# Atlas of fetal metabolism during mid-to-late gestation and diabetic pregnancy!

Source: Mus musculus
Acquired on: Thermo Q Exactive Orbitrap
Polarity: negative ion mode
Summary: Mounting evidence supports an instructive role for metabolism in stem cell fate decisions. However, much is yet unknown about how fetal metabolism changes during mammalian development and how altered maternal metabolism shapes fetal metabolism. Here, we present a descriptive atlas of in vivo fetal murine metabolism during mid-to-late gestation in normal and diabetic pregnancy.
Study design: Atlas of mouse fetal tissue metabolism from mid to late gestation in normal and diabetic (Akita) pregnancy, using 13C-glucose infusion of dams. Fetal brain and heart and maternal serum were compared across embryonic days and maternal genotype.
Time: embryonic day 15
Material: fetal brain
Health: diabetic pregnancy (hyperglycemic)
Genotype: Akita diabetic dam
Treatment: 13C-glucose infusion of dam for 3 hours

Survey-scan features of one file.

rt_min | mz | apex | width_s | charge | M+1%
3.61 | 394.0905 | 3.6e4 | 22 | - | -
3.61 | 430.0943 | 2.7e4 | 22 | - | -
3.61 | 120.9948 | 2.4e4 | 38 | - | -
3.61 | 416.0985 | 1.8e4 | 16 | - | -
3.61 | 166.0600 | 1.7e4 | 23 | - | -
3.61 | 330.0850 | 1.6e4 | 19 | - | -
3.67 | 134.0455 | 1.9e5 | 48 | - | -
3.67 | 166.0402 | 8.1e4 | 35 | - | -
3.67 | 210.9845 | 5.8e4 | 48 | - | -
3.67 | 400.0897 | 5.6e4 | 51 | - | -
3.67 | 166.0724 | 5.3e4 | 16 | - | -
3.67 | 165.9955 | 4.3e4 | 51 | - | -
3.67 | 144.0648 | 4.1e4 | 61 | - | -
3.67 | 166.0227 | 3.9e4 | 35 | - | -
3.67 | 243.0795 | 3.7e4 | 48 | - | -
3.67 | 166.0453 | 3.2e4 | 58 | - | -
3.67 | 378.0093 | 3.1e4 | 25 | - | -
3.67 | 300.9856 | 2.6e4 | 16 | - | -
3.67 | 489.0997 | 2.5e4 | 22 | - | -
3.67 | 371.0361 | 2.5e4 | 32 | - | -
3.67 | 306.0251 | 2.4e4 | 19 | - | -
3.67 | 174.0543 | 2.0e4 | 29 | - | -
3.67 | 355.0598 | 1.7e4 | 25 | - | -
3.67 | 422.0719 | 1.6e4 | 19 | - | -
3.72 | 187.9983 | 1.0e5 | 38 | - | -
3.72 | 377.1040 | 7.8e4 | 38 | - | -
3.72 | 142.0492 | 6.6e4 | 67 | - | -
3.72 | 181.0255 | 6.4e4 | 48 | - | -
3.72 | 166.0237 | 5.3e4 | 32 | - | -
3.72 | 165.9593 | 5.0e4 | 35 | - | -
3.72 | 167.0157 | 4.7e4 | 13 | - | -
3.72 | 218.0649 | 3.4e4 | 22 | - | -
3.72 | 407.1086 | 2.4e4 | 19 | - | -
3.72 | 166.0011 | 2.4e4 | 25 | - | -
3.72 | 166.0258 | 2.3e4 | 16 | - | -
3.72 | 185.0118 | 2.0e4 | 41 | - | -
3.72 | 77.0129 | 1.7e4 | 124 | - | -
3.72 | 165.9872 | 1.7e4 | 13 | - | -
3.72 | 400.9951 | 1.6e4 | 13 | - | -
3.72 | 94.9541 | 1.4e4 | 25 | - | -
3.72 | 203.1022 | 1.4e4 | 16 | - | -
3.78 | 105.0450 | 6.4e4 | 16 | - | -
3.78 | 355.0236 | 3.6e4 | 25 | - | -
3.78 | 147.0645 | 2.9e4 | 64 | - | -
3.78 | 227.9909 | 2.8e4 | 35 | - | -
3.78 | 112.0387 | 2.7e4 | 105 | - | -
3.78 | 99.0069 | 2.7e4 | 13 | - | -
3.78 | 72.9915 | 2.5e4 | 64 | - | -
3.78 | 461.9652 | 1.9e4 | 28 | - | -
3.78 | 443.9550 | 1.7e4 | 19 | - | -
3.78 | 380.0813 | 1.6e4 | 19 | - | -
3.78 | 328.1055 | 1.6e4 | 19 | - | -
3.78 | 327.1264 | 1.6e4 | 29 | - | -
3.78 | 249.9989 | 1.5e4 | 16 | - | -
3.78 | 383.1113 | 1.4e4 | 13 | - | -
3.82 | 166.0105 | 6.1e4 | 19 | - | -
3.82 | 166.0299 | 5.0e4 | 83 | - | -
3.82 | 111.0070 | 4.0e4 | 45 | - | -
3.82 | 357.0958 | 3.3e4 | 35 | - | -
3.82 | 100.0024 | 3.0e4 | 45 | - | -
3.82 | 340.0323 | 2.5e4 | 22 | - | -
3.82 | 166.0071 | 2.5e4 | 25 | - | -
3.82 | 386.0382 | 2.4e4 | 22 | - | -
3.82 | 417.9584 | 2.4e4 | 28 | - | -
3.82 | 215.1273 | 1.8e4 | 67 | - | -
3.82 | 301.0710 | 1.4e4 | 16 | - | -
3.88 | 199.0373 | 4.4e4 | 38 | - | -
3.88 | 379.1702 | 3.6e4 | 25 | - | -
3.88 | 203.0310 | 2.4e4 | 35 | - | -
3.88 | 251.0773 | 1.8e4 | 29 | - | -
3.88 | 181.0753 | 1.6e4 | 19 | - | -
3.88 | 156.1012 | 1.6e4 | 108 | - | -
3.88 | 106.9791 | 1.5e4 | 16 | - | -
3.93 | 339.9813 | 1.4e5 | 41 | - | -
3.93 | 216.0862 | 1.1e5 | 48 | - | -
3.93 | 79.9553 | 9.3e4 | 45 | - | -
3.93 | 166.0382 | 6.5e4 | 38 | - | -
3.93 | 326.1229 | 5.6e4 | 45 | - | -
3.93 | 150.0213 | 4.6e4 | 32 | - | -
3.93 | 170.0188 | 4.1e4 | 38 | - | -
3.93 | 250.0742 | 3.7e4 | 45 | - | -
3.93 | 298.1044 | 3.7e4 | 48 | - | -
3.93 | 411.1070 | 3.0e4 | 45 | - | -
3.93 | 327.0834 | 2.9e4 | 51 | - | -
3.93 | 182.9439 | 2.6e4 | 32 | - | -
3.93 | 225.9801 | 2.1e4 | 19 | - | -
3.93 | 96.9832 | 2.0e4 | 89 | - | -
3.93 | 392.1365 | 1.9e4 | 22 | - | -
3.93 | 82.9525 | 1.9e4 | 13 | - | -
3.93 | 164.9535 | 1.7e4 | 108 | - | -
3.98 | 178.0163 | 1.8e5 | 32 | - | -
3.98 | 292.1389 | 1.2e5 | 45 | - | -
3.98 | 147.0434 | 9.0e4 | 22 | - | -
3.98 | 183.0411 | 7.6e4 | 45 | - | -
3.98 | 298.1588 | 6.9e4 | 38 | - | -
3.98 | 105.0451 | 6.3e4 | 22 | - | -
3.98 | 163.0383 | 3.9e4 | 32 | - | -
3.98 | 74.0229 | 3.4e4 | 45 | - | -
3.98 | 316.1193 | 2.5e4 | 16 | - | -
4.04 | 90.0350 | 2.2e5 | 13 | - | -
4.04 | 182.9876 | 9.9e4 | 16 | - | -
4.04 | 135.0434 | 5.8e4 | 48 | - | -
4.04 | 164.0466 | 5.8e4 | 19 | - | -
4.04 | 164.0922 | 5.6e4 | 19 | - | -
4.04 | 279.0666 | 4.3e4 | 19 | - | -
4.04 | 258.0776 | 3.7e4 | 29 | - | -
4.04 | 110.0231 | 3.0e4 | 99 | - | -
4.04 | 288.0883 | 2.9e4 | 19 | - | -
4.04 | 291.0983 | 2.5e4 | 13 | - | -
4.04 | 332.1431 | 2.5e4 | 41 | - | -
4.04 | 287.0201 | 2.5e4 | 19 | - | -
4.04 | 341.0778 | 2.2e4 | 16 | - | -
4.04 | 124.0057 | 1.4e4 | 29 | - | -
4.09 | 115.0188 | 8.9e4 | 32 | - | -
4.09 | 408.1391 | 7.4e4 | 26 | - | -
4.09 | 433.0711 | 6.9e4 | 29 | - | -
4.09 | 164.0563 | 6.8e4 | 32 | - | -
4.09 | 338.0354 | 6.3e4 | 32 | - | -
4.09 | 201.0560 | 5.7e4 | 36 | - | -
4.09 | 293.1423 | 5.3e4 | 45 | - | -
4.09 | 133.0296 | 4.7e4 | 29 | - | -
4.09 | 294.1452 | 3.9e4 | 42 | - | -
4.09 | 187.0127 | 3.7e4 | 22 | - | -
4.09 | 273.9842 | 3.5e4 | 29 | - | -
4.09 | 295.1485 | 2.8e4 | 32 | - | -
4.09 | 334.0252 | 2.4e4 | 42 | - | -
4.09 | 169.0603 | 2.1e4 | 70 | - | -
4.14 | 90.0354 | 2.7e5 | 13 | - | -
4.14 | 188.0502 | 2.1e5 | 32 | - | -
4.14 | 288.9846 | 2.1e5 | 32 | 1 | 18
4.14 | 89.0095 | 1.4e5 | 13 | - | -
4.14 | 90.0031 | 1.3e5 | 23 | - | -
4.14 | 296.0985 | 1.2e5 | 35 | - | -
4.14 | 91.0523 | 1.1e5 | 29 | - | -
4.14 | 350.1074 | 1.0e5 | 45 | 1 | 18
4.14 | 192.0641 | 1.0e5 | 32 | - | -
4.14 | 93.0337 | 9.1e4 | 23 | - | -
4.14 | 404.1289 | 6.6e4 | 26 | - | -
4.14 | 191.0605 | 6.5e4 | 26 | - | -
4.14 | 328.0436 | 6.4e4 | 35 | - | -
4.14 | 253.0850 | 4.2e4 | 248 | - | -
4.14 | 265.0428 | 3.7e4 | 26 | - | -
4.14 | 118.0290 | 3.5e4 | 29 | - | -
4.14 | 166.9556 | 3.5e4 | 48 | - | -
4.14 | 211.0070 | 3.3e4 | 29 | - | -
4.14 | 425.1182 | 3.2e4 | 22 | - | -
4.14 | 182.9288 | 2.9e4 | 83 | - | -
4.14 | 434.1390 | 2.7e4 | 13 | - | -
4.14 | 114.0226 | 2.6e4 | 16 | - | -
4.14 | 462.1707 | 2.6e4 | 19 | - | -
4.14 | 330.1290 | 2.5e4 | 29 | - | -
4.14 | 355.0961 | 2.0e4 | 29 | - | -
4.20 | 92.0448 | 1.5e5 | 16 | - | -
4.20 | 90.0486 | 1.4e5 | 32 | - | -
4.20 | 92.0367 | 1.1e5 | 29 | - | -
4.20 | 270.9742 | 1.0e5 | 29 | - | -
4.20 | 73.0279 | 1.0e5 | 80 | - | -
4.20 | 184.9663 | 7.5e4 | 201 | - | -
4.20 | 412.1018 | 6.7e4 | 19 | - | -
4.20 | 223.0177 | 6.4e4 | 26 | - | -
4.20 | 239.0386 | 5.9e4 | 22 | - | -
4.20 | 149.0542 | 4.7e4 | 36 | - | -
4.20 | 166.0767 | 4.3e4 | 32 | - | -
4.20 | 288.0566 | 2.1e4 | 51 | - | -
4.20 | 164.0336 | 2.0e4 | 61 | - | -
4.20 | 185.0552 | 1.6e4 | 153 | - | -
4.25 | 89.0014 | 2.5e5 | 26 | - | -
4.25 | 217.0338 | 1.6e5 | 32 | 1 | 16
4.25 | 223.0378 | 1.4e5 | 29 | - | -
4.25 | 291.9948 | 8.1e4 | 29 | - | -
4.25 | 233.0823 | 5.9e4 | 22 | - | -
4.25 | 435.0869 | 4.7e4 | 29 | - | -
4.25 | 192.9965 | 4.3e4 | 32 | - | -
4.25 | 99.0068 | 4.2e4 | 32 | - | -
4.25 | 410.1547 | 3.1e4 | 26 | - | -
4.25 | 185.0439 | 2.1e4 | 54 | - | -
4.25 | 366.9612 | 1.8e4 | 22 | - | -
4.31 | 90.0166 | 2.5e5 | 36 | - | -
4.31 | 92.0100 | 2.4e5 | 13 | - | -
4.31 | 243.0608 | 1.6e5 | 36 | - | -
4.31 | 219.0406 | 4.9e4 | 22 | - | -
4.31 | 287.9884 | 4.6e4 | 36 | - | -
4.31 | 110.0343 | 3.7e4 | 45 | - | -
4.31 | 269.9779 | 2.8e4 | 26 | - | -
4.31 | 290.9910 | 2.6e4 | 23 | - | -
4.31 | 188.0596 | 2.6e4 | 16 | - | -
4.31 | 78.9938 | 2.4e4 | 22 | - | -
4.31 | 272.0171 | 2.1e4 | 23 | - | -
4.31 | 80.0101 | 1.9e4 | 248 | - | -
4.36 | 172.9562 | 2.4e5 | 32 | - | -
4.36 | 224.0209 | 2.0e5 | 22 | - | -
4.36 | 174.0391 | 5.0e4 | 42 | - | -
4.36 | 174.0756 | 4.6e4 | 58 | - | -
4.36 | 145.0124 | 4.4e4 | 32 | - | -
4.36 | 232.9231 | 4.4e4 | 16 | - | -
4.36 | 173.9559 | 3.6e4 | 35 | - | -
4.36 | 279.0375 | 3.5e4 | 19 | - | -
4.36 | 229.0919 | 3.2e4 | 26 | - | -
4.36 | 154.9456 | 3.2e4 | 70 | - | -
4.36 | 278.0689 | 3.1e4 | 45 | - | -
4.36 | 91.0335 | 2.7e4 | 13 | - | -
4.36 | 413.1656 | 2.4e4 | 26 | - | -
4.36 | 230.1132 | 2.0e4 | 22 | - | -
4.36 | 122.0312 | 1.9e4 | 96 | - | -
4.41 | 92.0566 | 2.5e5 | 19 | - | -
4.41 | 396.0697 | 2.0e5 | 19 | 1 | 14
4.41 | 89.0337 | 2.0e5 | 25 | - | -
4.41 | 298.0223 | 1.9e5 | 23 | - | -
4.41 | 130.1013 | 1.1e5 | 19 | - | -
4.41 | 130.1241 | 6.6e4 | 29 | - | -
4.41 | 398.0857 | 6.5e4 | 16 | - | -
4.41 | 325.9658 | 6.2e4 | 19 | - | -
4.41 | 152.0206 | 5.1e4 | 26 | - | -
4.41 | 304.0510 | 4.7e4 | 16 | - | -
4.41 | 217.0509 | 4.6e4 | 23 | - | -
4.41 | 157.0114 | 4.2e4 | 23 | - | -
4.41 | 342.0118 | 4.0e4 | 23 | - | -
4.41 | 343.0615 | 3.2e4 | 48 | - | -
4.41 | 374.1548 | 2.7e4 | 19 | - | -
4.41 | 184.0711 | 2.3e4 | 22 | - | -
4.41 | 220.1454 | 2.2e4 | 263 | - | -
4.41 | 223.1071 | 1.5e4 | 22 | - | -
4.46 | 193.0702 | 1.5e5 | 32 | - | -
4.46 | 226.0819 | 1.3e5 | 35 | - | -
4.46 | 130.0689 | 1.1e5 | 16 | 1 | 13
4.46 | 169.0159 | 7.3e4 | 25 | - | -
4.46 | 130.0800 | 5.7e4 | 23 | - | -
4.46 | 130.0896 | 4.6e4 | 32 | - | -
4.46 | 132.0898 | 3.9e4 | 35 | - | -
4.46 | 184.9323 | 3.7e4 | 74 | - | -
4.46 | 173.9825 | 3.2e4 | 29 | - | -
4.46 | 166.0599 | 3.1e4 | 29 | - | -
4.46 | 153.0001 | 2.7e4 | 26 | - | -
4.46 | 168.0567 | 2.6e4 | 260 | - | -
4.46 | 94.9689 | 2.6e4 | 137 | - | -
4.46 | 114.9563 | 2.3e4 | 156 | - | -
4.46 | 211.1074 | 2.2e4 | 66 | - | -
4.46 | 159.0758 | 2.2e4 | 35 | - | -
4.46 | 363.0883 | 2.1e4 | 19 | - | -
4.46 | 197.9562 | 2.1e4 | 51 | - | -
4.46 | 253.1179 | 2.1e4 | 26 | - | -
4.46 | 260.1279 | 1.6e4 | 159 | - | -
4.52 | 207.0759 | 1.6e5 | 26 | 1 | 12
4.52 | 322.1127 | 9.8e4 | 35 | - | -
4.52 | 196.0712 | 5.6e4 | 29 | - | -
4.52 | 372.1034 | 5.6e4 | 16 | - | -
4.52 | 301.9989 | 4.5e4 | 29 | - | -
4.52 | 205.0892 | 3.8e4 | 42 | - | -
4.52 | 197.0207 | 3.2e4 | 38 | - | -
4.52 | 142.0856 | 2.5e4 | 29 | - | -
4.52 | 130.1054 | 2.5e4 | 26 | - | -
4.52 | 144.0437 | 2.4e4 | 16 | - | -
4.52 | 128.0179 | 2.3e4 | 26 | - | -
4.52 | 370.0905 | 2.3e4 | 16 | - | -
4.52 | 236.9785 | 1.9e4 | 13 | - | -
4.52 | 386.1801 | 1.6e4 | 35 | - | -
4.57 | 219.0882 | 2.3e5 | 32 | - | -
4.57 | 308.0719 | 1.3e5 | 16 | - | -
4.57 | 270.1005 | 1.1e5 | 29 | 1 | 19
4.57 | 235.9521 | 9.7e4 | 19 | - | -
4.57 | 280.0771 | 9.3e4 | 16 | - | -
4.57 | 131.0436 | 8.1e4 | 32 | - | -
4.57 | 411.1249 | 6.2e4 | 35 | - | -
4.57 | 283.0873 | 3.8e4 | 16 | - | -
4.57 | 132.0470 | 3.0e4 | 32 | - | -
4.57 | 231.0972 | 3.0e4 | 32 | - | -
4.57 | 267.0820 | 2.8e4 | 13 | - | -
4.57 | 300.1185 | 2.7e4 | 16 | - | -
4.57 | 152.0074 | 2.6e4 | 22 | - | -
4.57 | 150.0156 | 2.3e4 | 29 | - | -
4.57 | 94.9912 | 2.2e4 | 45 | - | -
4.57 | 130.0942 | 2.0e4 | 22 | - | -
4.57 | 223.1015 | 1.9e4 | 19 | - | -
4.57 | 122.0707 | 1.9e4 | 22 | - | -
4.57 | 132.0923 | 1.8e4 | 32 | - | -
4.57 | 339.1212 | 1.5e4 | 13 | - | -
4.63 | 146.9642 | 1.2e5 | 13 | - | -
4.63 | 182.9904 | 1.1e5 | 70 | - | -
4.63 | 348.0895 | 9.3e4 | 32 | 1 | 23
4.63 | 160.1236 | 7.9e4 | 32 | - | -
4.63 | 130.0907 | 7.1e4 | 39 | - | -
4.63 | 273.0751 | 4.4e4 | 16 | - | -
4.63 | 142.9944 | 3.3e4 | 35 | - | -
4.63 | 350.0959 | 2.8e4 | 32 | - | -
4.63 | 130.0925 | 2.8e4 | 22 | - | -
4.63 | 444.1964 | 2.7e4 | 22 | - | -
4.63 | 94.9890 | 2.5e4 | 194 | - | -
4.63 | 130.0652 | 2.4e4 | 26 | - | -
4.63 | 128.0495 | 2.2e4 | 29 | - | -
4.63 | 253.0300 | 2.1e4 | 22 | - | -
4.63 | 467.2222 | 1.9e4 | 13 | - | -
4.63 | 291.0389 | 1.7e4 | 19 | - | -
4.68 | 264.1077 | 2.5e5 | 32 | 1 | 18
4.68 | 236.0034 | 1.4e5 | 32 | - | -
4.68 | 130.0703 | 1.2e5 | 29 | - | -
4.68 | 130.1024 | 1.1e5 | 35 | - | -
4.68 | 182.9371 | 1.1e5 | 48 | - | -
4.68 | 144.9737 | 9.2e4 | 51 | - | -
4.68 | 204.1137 | 8.3e4 | 35 | - | -
4.68 | 266.1144 | 8.2e4 | 32 | - | -
4.68 | 220.1176 | 4.8e4 | 29 | - | -
4.68 | 250.0668 | 4.3e4 | 19 | - | -
4.68 | 241.1067 | 4.2e4 | 35 | - | -
4.68 | 179.0651 | 3.2e4 | 29 | - | -
4.68 | 393.0701 | 2.5e4 | 35 | - | -
4.68 | 286.0895 | 2.4e4 | 32 | - | -
4.68 | 184.9679 | 2.3e4 | 29 | - | -
4.68 | 447.2070 | 2.1e4 | 35 | - | -
4.68 | 182.0478 | 2.0e4 | 26 | - | -
4.68 | 129.9985 | 1.6e4 | 54 | - | -
4.68 | 248.0562 | 1.4e4 | 16 | - | -
4.73 | 158.1169 | 2.4e5 | 35 | 1 | 17
4.73 | 253.0487 | 1.3e5 | 29 | 1 | 11
4.73 | 157.0148 | 9.5e4 | 26 | - | -
4.73 | 176.0548 | 9.2e4 | 35 | 1 | 19
4.73 | 310.0952 | 7.8e4 | 32 | - | -
4.73 | 184.0964 | 5.8e4 | 29 | - | -
4.73 | 131.0826 | 3.5e4 | 35 | - | -
4.73 | 158.0805 | 3.1e4 | 70 | - | -
4.73 | 386.1187 | 3.0e4 | 26 | - | -
4.73 | 185.0914 | 2.9e4 | 32 | - | -
4.73 | 201.1116 | 2.7e4 | 42 | - | -
4.73 | 94.9688 | 2.4e4 | 41 | - | -
4.73 | 182.9758 | 2.1e4 | 123 | - | -
4.73 | 265.0850 | 1.8e4 | 19 | - | -
4.73 | 127.9952 | 1.7e4 | 13 | - | -
4.78 | 156.0114 | 1.7e5 | 26 | - | -
4.78 | 182.9878 | 1.0e5 | 16 | - | -
4.78 | 112.0216 | 7.4e4 | 32 | - | -
4.78 | 130.1258 | 6.8e4 | 19 | - | -
4.78 | 118.0493 | 6.0e4 | 48 | - | -
4.78 | 280.0847 | 5.9e4 | 32 | - | -
4.78 | 189.0865 | 5.6e4 | 26 | - | -
4.78 | 127.0496 | 5.3e4 | 22 | - | -
4.78 | 158.0181 | 4.9e4 | 26 | - | -
4.78 | 113.0250 | 3.7e4 | 22 | - | -
4.78 | 311.0985 | 2.8e4 | 29 | - | -
4.78 | 215.1021 | 2.5e4 | 32 | - | -
4.78 | 160.9477 | 2.4e4 | 45 | - | -
4.78 | 166.1096 | 2.1e4 | 57 | - | -
4.78 | 244.1176 | 2.1e4 | 80 | - | -
4.78 | 381.1860 | 2.1e4 | 13 | - | -
4.78 | 153.0289 | 1.7e4 | 22 | - | -
4.78 | 131.0081 | 1.7e4 | 13 | - | -
4.78 | 154.0605 | 1.7e4 | 26 | - | -
4.78 | 187.0831 | 1.6e4 | 32 | - | -
4.78 | 201.0863 | 1.4e4 | 19 | - | -
4.84 | 195.0428 | 2.6e5 | 26 | 1 | 16
4.84 | 244.0303 | 7.5e4 | 19 | - | -
4.84 | 198.0531 | 7.3e4 | 26 | - | -
4.84 | 322.0072 | 7.2e4 | 23 | - | -
4.84 | 248.0763 | 4.5e4 | 45 | - | -
4.84 | 148.0608 | 4.5e4 | 32 | - | -
4.84 | 390.1320 | 4.0e4 | 29 | - | -
4.84 | 283.1320 | 3.9e4 | 25 | - | -
4.84 | 265.1216 | 3.7e4 | 13 | - | -
4.84 | 134.0806 | 3.4e4 | 29 | - | -
4.84 | 390.1136 | 2.7e4 | 16 | - | -
4.84 | 231.0220 | 2.7e4 | 19 | - | -
4.84 | 312.1018 | 1.7e4 | 19 | - | -
4.89 | 126.0180 | 2.5e5 | 25 | - | -
4.89 | 150.0378 | 2.0e5 | 19 | - | -
4.89 | 74.0232 | 1.9e5 | 22 | - | -
4.89 | 183.0299 | 8.7e4 | 73 | - | -
4.89 | 146.0908 | 8.5e4 | 16 | - | -
4.89 | 146.0395 | 6.3e4 | 22 | - | -
4.89 | 188.0347 | 6.0e4 | 19 | - | -
4.89 | 148.0218 | 5.1e4 | 16 | - | -
4.89 | 139.0131 | 5.0e4 | 29 | - | -
4.89 | 100.0388 | 4.5e4 | 29 | - | -
4.89 | 148.0904 | 4.1e4 | 16 | - | -
4.89 | 317.0989 | 4.1e4 | 29 | - | -
4.89 | 168.0262 | 3.8e4 | 22 | - | -
4.89 | 182.0112 | 3.4e4 | 22 | - | -
4.89 | 148.0359 | 3.2e4 | 16 | - | -
4.89 | 319.0752 | 2.8e4 | 16 | - | -
4.89 | 147.0414 | 2.8e4 | 16 | - | -
4.89 | 232.0247 | 2.8e4 | 16 | - | -
4.89 | 357.1322 | 2.5e4 | 16 | - | -
4.89 | 146.0520 | 2.4e4 | 13 | - | -
4.89 | 84.0437 | 2.3e4 | 16 | - | -
4.89 | 82.0282 | 2.2e4 | 23 | - | -
4.89 | 334.1240 | 2.0e4 | 13 | - | -
4.89 | 95.0035 | 1.9e4 | 32 | - | -
4.89 | 157.0601 | 1.8e4 | 95 | - | -
4.89 | 296.0720 | 1.7e4 | 19 | - | -
4.89 | 212.0581 | 1.4e4 | 13 | - | -
4.95 | 267.0723 | 1.9e5 | 32 | 1 | 12
4.95 | 192.0318 | 1.4e5 | 48 | 1 | 13
4.95 | 146.0630 | 9.7e4 | 26 | - | -
4.95 | 98.0231 | 9.4e4 | 32 | - | -
4.95 | 278.1232 | 8.3e4 | 29 | 1 | 29
4.95 | 293.0977 | 8.1e4 | 19 | - | -
4.95 | 104.0336 | 6.5e4 | 22 | - | -
4.95 | 145.9973 | 6.1e4 | 22 | - | -
4.95 | 320.0606 | 5.8e4 | 19 | - | -
4.95 | 320.0095 | 5.6e4 | 22 | - | -
4.95 | 146.0503 | 5.3e4 | 16 | - | -
4.95 | 210.0425 | 4.8e4 | 25 | - | -
4.95 | 406.1962 | 3.9e4 | 16 | - | -
